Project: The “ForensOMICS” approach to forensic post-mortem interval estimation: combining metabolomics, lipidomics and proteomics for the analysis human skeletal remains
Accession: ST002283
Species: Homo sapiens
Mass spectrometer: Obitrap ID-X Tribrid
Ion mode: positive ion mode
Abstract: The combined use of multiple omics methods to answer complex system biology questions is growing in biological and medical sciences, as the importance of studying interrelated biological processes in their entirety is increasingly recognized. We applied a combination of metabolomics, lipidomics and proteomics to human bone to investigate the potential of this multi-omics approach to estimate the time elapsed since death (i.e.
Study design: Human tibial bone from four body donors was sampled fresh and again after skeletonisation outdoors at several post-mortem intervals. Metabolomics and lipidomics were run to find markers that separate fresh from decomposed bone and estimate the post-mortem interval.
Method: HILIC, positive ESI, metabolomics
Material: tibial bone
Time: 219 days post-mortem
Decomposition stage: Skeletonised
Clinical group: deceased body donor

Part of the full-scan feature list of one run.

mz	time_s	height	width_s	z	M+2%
173.4602	2	1.8e5	3	-	-
328.2317	2	3.3e4	3	-	-
708.5091	3	1.1e5	5	-	-
626.3950	5	4.1e4	6	-	-
608.0955	5	3.9e4	3	-	-
672.4084	5	3.8e4	21	-	-
906.6963	5	3.5e4	13	-	-
705.5113	5	3.5e4	20	-	-
724.5136	5	3.1e4	4	-	-
859.0997	7	3.9e4	4	-	-
524.0027	7	3.8e4	11	-	-
967.6596	7	2.9e4	7	-	-
626.3956	12	3.6e4	9	-	-
167.0784	12	3.5e4	4	-	-
489.8144	12	3.3e4	16	-	-
611.7196	12	3.1e4	5	-	-
430.2633	12	3.3e4	13	-	-
173.4589	13	1.2e5	2	-	-
392.7480	13	4.0e4	8	-	-
779.0463	13	3.3e4	13	-	-
636.4437	14	1.0e5	5	-	-
844.0818	14	9.2e4	14	-	-
902.1235	14	8.8e4	16	-	-
640.7363	14	8.1e4	7	-	-
538.3434	14	8.1e4	13	-	-
877.6620	14	7.0e4	19	-	-
727.5243	14	4.8e4	9	-	-
680.8040	14	4.6e4	15	-	-
600.4294	14	4.3e4	13	-	-
509.4585	14	4.3e4	8	-	-
509.6969	14	4.2e4	9	-	-
597.5106	14	4.2e4	14	-	-
420.3180	14	4.2e4	15	-	-
866.5953	14	4.2e4	13	-	-
527.4334	14	3.5e4	20	-	-
499.3124	14	3.5e4	7	-	-
859.0989	14	3.4e4	3	-	-
521.8275	14	3.4e4	6	-	-
641.7749	14	3.4e4	13	-	-
587.3643	14	3.3e4	3	-	-
371.1004	14	3.1e4	12	-	-
177.1115	14	3.0e4	16	-	-
749.5376	14	3.0e4	6	-	-
354.2843	14	2.9e4	13	-	-
627.4341	15	7.8e4	11	-	-
710.4934	15	5.3e4	9	-	-
801.0595	15	4.9e4	6	-	-
885.5475	15	4.2e4	2	-	-
130.1627	15	3.8e4	6	-	-
664.4551	15	3.4e4	19	-	-
453.4150	15	3.1e4	6	-	-
695.4820	15	3.0e4	10	-	-
661.4853	15	3.0e4	4	-	-
450.4139	16	3.1e4	6	-	-
642.1096	16	5.5e4	3	-	-
173.4623	17	1.6e5	7	-	-
203.0802	17	3.0e4	6	-	-
798.4982	20	4.4e4	26	-	-
744.4505	20	3.8e4	23	-	-
582.7034	20	3.8e4	6	-	-
805.4891	20	3.3e4	8	-	-
130.1626	20	3.1e4	5	-	-
445.7888	21	4.1e4	5	-	-
370.7349	21	3.2e4	35	-	-
173.4595	22	1.6e5	5	-	-
489.3129	22	1.0e5	14	-	-
910.1224	22	3.5e4	6	-	-
543.8399	22	3.5e4	21	-	-
658.4730	22	3.4e4	4	-	-
644.4562	22	3.4e4	11	-	-
658.5081	22	3.1e4	12	-	-
950.7224	22	3.1e4	5	-	-
167.0784	22	3.1e4	17	-	-
556.4033	22	3.0e4	14	-	-
565.8530	22	3.0e4	6	-	-
338.3406	22	2.9e4	9	-	-
173.4613	22	1.4e5	5	-	-
563.7355	22	9.4e4	6	-	-
519.3751	27	4.2e4	14	-	-
688.4822	32	3.4e4	19	-	-
946.6514	32	3.1e4	12	-	-
349.1823	32	3.0e4	32	-	-
494.3173	34	6.1e4	4	-	-
613.0927	34	3.2e4	4	-	-
644.4561	34	3.0e4	5	-	-
564.0695	35	4.3e4	12	-	-
489.8144	35	3.2e4	19	-	-
164.9198	35	2.9e4	18	-	-
641.7750	37	2.9e4	19	-	-
627.7686	37	2.9e4	12	-	-
945.6488	38	3.3e4	12	-	-
642.1095	39	3.3e4	16	-	-
173.4595	41	2.2e5	3	-	-
553.0183	41	7.3e4	5	-	-
837.0874	41	5.9e4	6	-	-
467.8013	41	4.5e4	12	-	-
538.5367	41	3.4e4	6	-	-
227.1271	41	3.4e4	5	-	-
779.0459	41	3.4e4	22	-	-
269.2100	41	3.3e4	10	-	-
